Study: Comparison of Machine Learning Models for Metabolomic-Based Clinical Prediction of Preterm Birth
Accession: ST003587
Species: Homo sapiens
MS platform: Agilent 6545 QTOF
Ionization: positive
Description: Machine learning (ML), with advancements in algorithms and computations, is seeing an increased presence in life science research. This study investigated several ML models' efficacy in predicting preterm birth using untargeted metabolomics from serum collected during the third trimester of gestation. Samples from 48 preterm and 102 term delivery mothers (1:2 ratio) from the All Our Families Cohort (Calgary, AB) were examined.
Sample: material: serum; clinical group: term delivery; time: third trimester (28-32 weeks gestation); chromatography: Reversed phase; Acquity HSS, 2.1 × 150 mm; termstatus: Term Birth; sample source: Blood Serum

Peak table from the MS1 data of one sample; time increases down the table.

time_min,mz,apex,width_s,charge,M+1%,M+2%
1.27,214.107,3.0e3,4,-,-,-
1.27,156.101,2.9e3,4,-,-,-
1.27,242.100,2.6e3,4,-,-,-
1.27,226.107,2.4e3,3,-,-,-
1.27,138.090,2.4e3,4,-,-,-
1.27,174.150,2.3e3,6,-,-,-
1.27,190.052,2.1e3,3,-,-,-
1.27,146.117,2.1e3,4,-,-,-
1.27,184.106,2.0e3,3,-,-,-
1.27,297.179,1.9e3,3,-,-,-
1.27,247.078,1.9e3,5,-,-,-
1.27,259.128,1.8e3,3,-,-,-
1.27,126.065,1.7e3,4,-,-,-
1.27,98.096,1.7e3,3,-,-,-
1.27,84.044,1.7e3,3,-,-,-
1.27,328.221,1.7e3,4,-,-,-
1.27,102.054,1.7e3,4,-,-,-
1.27,191.019,1.6e3,4,-,-,-
1.27,289.088,1.6e3,5,-,-,-
1.27,228.122,1.6e3,3,-,-,-
1.27,216.122,1.5e3,3,-,-,-
1.27,318.078,1.5e3,3,-,-,-
1.27,196.096,1.4e3,4,-,-,-
1.27,170.081,1.3e3,4,-,-,-
1.27,201.122,1.3e3,3,-,-,-
1.27,323.027,1.3e3,5,-,-,-
1.27,227.138,1.2e3,3,-,-,-
1.27,171.112,1.2e3,4,-,-,-
1.27,315.001,1.2e3,5,-,-,-
1.27,340.148,1.2e3,3,-,-,-
1.27,170.117,1.2e3,4,-,-,-
1.27,222.131,1.1e3,3,-,-,-
1.27,246.098,1.1e3,4,-,-,-
1.27,292.137,1.1e3,3,-,-,-
1.27,245.156,1.1e3,3,-,-,-
1.27,405.025,9.7e2,3,-,-,-
1.27,178.086,9.6e2,3,-,-,-
1.27,230.138,9.5e2,3,-,-,-
1.27,214.142,9.4e2,4,-,-,-
1.27,125.071,9.4e2,4,-,-,-
1.27,162.076,9.3e2,4,-,-,-
1.27,128.106,8.8e2,3,-,-,-
1.27,171.148,8.4e2,3,-,-,-
1.27,264.108,8.2e2,3,-,-,-
1.27,277.088,8.1e2,4,-,-,-
1.27,244.128,4.0e3,3,-,-,-
1.27,100.075,3.8e3,5,-,-,-
1.27,236.998,2.8e3,5,-,-,-
1.27,180.101,2.6e3,5,-,-,-
1.27,209.089,1.9e3,6,-,-,-
1.27,276.143,1.8e3,5,-,-,-
1.27,305.119,1.8e3,6,1,20,-
1.27,233.099,1.7e3,7,-,-,-
1.27,206.138,1.5e3,4,-,-,-
1.27,114.055,1.4e3,3,-,-,-
1.27,210.111,1.4e3,5,-,-,-
1.27,132.066,1.1e3,3,-,-,-
1.27,181.098,1.1e3,4,-,-,-
1.27,122.096,9.1e2,4,-,-,-
1.27,94.040,8.8e2,3,-,-,-
1.27,326.242,8.6e2,4,-,-,-
1.27,155.082,8.0e2,4,-,-,-
1.27,246.134,8.0e2,4,-,-,-
1.27,233.117,7.8e2,4,-,-,-
1.28,172.040,2.4e3,6,-,-,-
1.28,174.991,1.8e3,7,-,-,-
1.28,337.145,1.2e3,5,-,-,-
1.28,175.115,1.2e3,3,-,-,-
1.28,226.068,1.0e3,9,-,-,-
1.28,223.106,8.3e2,5,-,-,-
1.28,295.065,7.9e2,6,-,-,-
1.28,251.042,7.8e2,5,-,-,-
1.29,294.153,5.1e3,4,-,-,-
1.29,276.215,3.4e3,6,1,15,-
1.29,188.091,2.9e3,5,-,-,-
1.29,261.093,2.3e3,10,-,-,-
1.29,139.075,1.9e3,7,-,-,-
1.29,130.525,9.7e2,5,-,-,-
1.29,226.045,8.6e2,6,-,-,-
1.29,124.507,8.4e2,7,-,-,-
1.29,269.185,8.2e2,5,-,-,-
1.29,89.070,1.4e3,5,-,-,-
1.30,162.017,1.4e3,8,-,-,-
1.30,185.041,9.9e2,6,-,-,-
1.30,110.974,9.2e2,8,-,-,-
1.30,326.991,8.0e2,4,-,-,-
1.30,170.012,9.9e2,8,-,-,-
1.30,174.013,8.5e2,7,-,-,-
1.30,235.997,8.4e2,7,-,-,-
1.31,143.032,2.0e3,9,-,-,-
1.31,357.007,1.4e3,5,-,-,-
1.31,175.109,1.3e3,5,-,-,-
1.31,207.044,8.3e2,8,-,-,-
1.31,193.973,1.8e3,5,-,-,-
1.31,234.999,1.4e3,7,-,-,-
1.32,244.993,5.9e3,7,1,6,-
1.32,337.040,3.6e3,13,-,-,-
1.32,176.029,1.6e3,8,-,-,-
1.35,159.063,3.7e3,7,-,-,-
1.35,260.965,9.1e2,12,-,-,-
1.37,201.073,2.7e3,16,-,-,-
1.37,157.141,2.3e3,8,-,-,-
1.37,81.009,8.3e2,15,-,-,-
1.37,114.024,9.5e2,14,-,-,-
1.38,215.069,4.4e3,6,-,-,-
1.39,213.036,1.4e3,6,-,-,-
1.40,94.064,7.9e2,6,-,-,-
1.40,259.024,1.2e3,13,-,-,-
1.41,137.019,1.5e3,49,-,-,-
1.42,269.053,2.9e3,13,1,10,-
1.44,94.504,1.3e3,13,-,-,-
1.44,134.107,8.2e2,2,-,-,-
1.44,86.517,2.5e3,13,-,-,-
1.44,165.063,7.9e2,6,-,-,-
1.45,163.018,8.5e2,24,-,-,-
1.45,85.498,8.0e2,14,-,-,-
1.46,191.971,1.0e3,24,-,-,-
1.47,244.082,1.4e3,14,-,-,-
1.47,133.033,3.8e3,5,-,-,-
1.47,172.060,1.8e3,5,-,-,-
1.47,188.000,1.8e3,15,-,-,-
1.47,88.932,1.2e3,97,-,-,-
1.48,72.937,2.9e3,73,-,-,-
1.48,174.082,2.1e3,12,1,18,-
1.48,117.054,1.2e3,4,-,-,-
1.48,219.017,9.0e2,5,-,-,-
1.49,143.117,1.3e3,7,-,-,-
1.50,225.059,8.8e2,7,-,-,-
1.50,249.028,1.5e3,5,-,-,-
1.50,162.997,1.0e3,5,-,-,-
1.50,208.058,9.2e2,7,-,-,-
1.51,228.084,2.7e3,9,-,-,-
1.51,224.127,8.1e2,7,-,-,-
1.52,213.123,4.4e3,6,-,-,-
1.52,176.029,1.8e3,5,-,-,-
1.52,276.143,2.8e3,8,1,13,-
1.53,215.088,5.8e3,7,-,-,-
1.53,227.125,1.3e3,5,-,-,-
1.53,269.185,1.2e3,5,-,-,-
1.53,291.069,3.7e3,6,1,13,-
1.53,201.030,2.2e3,6,-,-,-
1.53,316.135,1.6e3,7,-,-,-
1.53,365.140,9.3e2,8,-,-,-
1.54,250.104,2.7e3,4,1,12,-
1.54,327.190,1.5e3,7,1,23,-
1.55,154.084,1.9e3,5,-,-,-
1.55,176.066,4.1e3,5,1,7,-
1.55,216.054,1.2e3,7,-,-,-
1.56,109.076,2.4e3,5,-,-,-
1.56,262.096,1.5e3,6,-,-,-
1.57,163.047,3.5e3,6,-,-,-
1.57,242.099,1.4e3,10,-,-,-
1.58,128.070,4.8e3,6,1,7,-
1.58,86.060,2.7e3,5,-,-,-
1.58,102.127,8.2e2,5,-,-,-
1.58,261.093,5.1e3,5,-,-,-
1.60,232.129,1.2e3,6,-,-,-
1.61,98.059,1.8e3,5,-,-,-
1.61,234.133,8.6e2,13,-,-,-
1.62,190.107,1.1e3,6,-,-,-
1.63,289.149,1.0e3,6,-,-,-
1.63,136.041,9.0e2,6,-,-,-
1.63,181.026,8.1e2,5,-,-,-
1.63,167.079,1.4e3,10,-,-,-
1.63,252.089,9.8e2,8,-,-,-
1.64,204.011,9.0e2,5,-,-,-
1.67,251.135,1.6e3,7,-,-,-
1.67,241.067,1.2e3,13,-,-,-
1.68,150.052,3.7e3,10,1,9,-
1.68,203.088,2.2e3,6,-,-,-
1.69,164.107,9.0e2,7,-,-,-
1.69,117.073,8.9e2,5,-,-,-
1.69,204.123,8.8e2,7,-,-,-
1.70,152.069,3.7e3,18,-,-,-
1.70,88.076,2.1e3,6,-,-,-
1.71,245.099,3.7e3,9,-,-,-
1.71,203.052,2.9e3,6,-,-,-
1.71,185.078,3.9e3,6,1,10,-
1.71,98.025,8.6e2,7,-,-,-
1.72,165.063,1.4e3,6,-,-,-
1.72,146.117,9.5e2,5,-,-,-
1.72,244.080,8.7e2,8,-,-,-
1.73,175.058,3.6e3,4,-,-,-
1.73,226.143,1.1e3,9,-,-,-
1.73,197.078,8.2e2,6,-,-,-
1.74,240.083,1.3e3,8,-,-,-
1.74,167.031,2.8e3,6,1,17,-
1.74,237.034,2.2e3,5,-,-,-
1.75,155.068,1.2e3,9,-,-,-
1.75,166.047,8.8e2,9,-,-,-
1.76,162.036,1.6e3,6,-,-,-
1.76,184.058,1.6e3,10,-,-,-
1.76,281.053,1.1e3,6,-,-,-
1.76,155.050,9.4e2,7,-,-,-
1.76,190.045,2.4e3,8,-,-,-
1.76,327.095,1.3e3,8,-,-,-
1.76,170.078,1.2e3,11,-,-,-
1.76,227.052,1.1e3,12,-,-,-
1.77,133.051,3.5e3,6,-,-,-
1.77,97.991,2.3e3,6,-,-,-
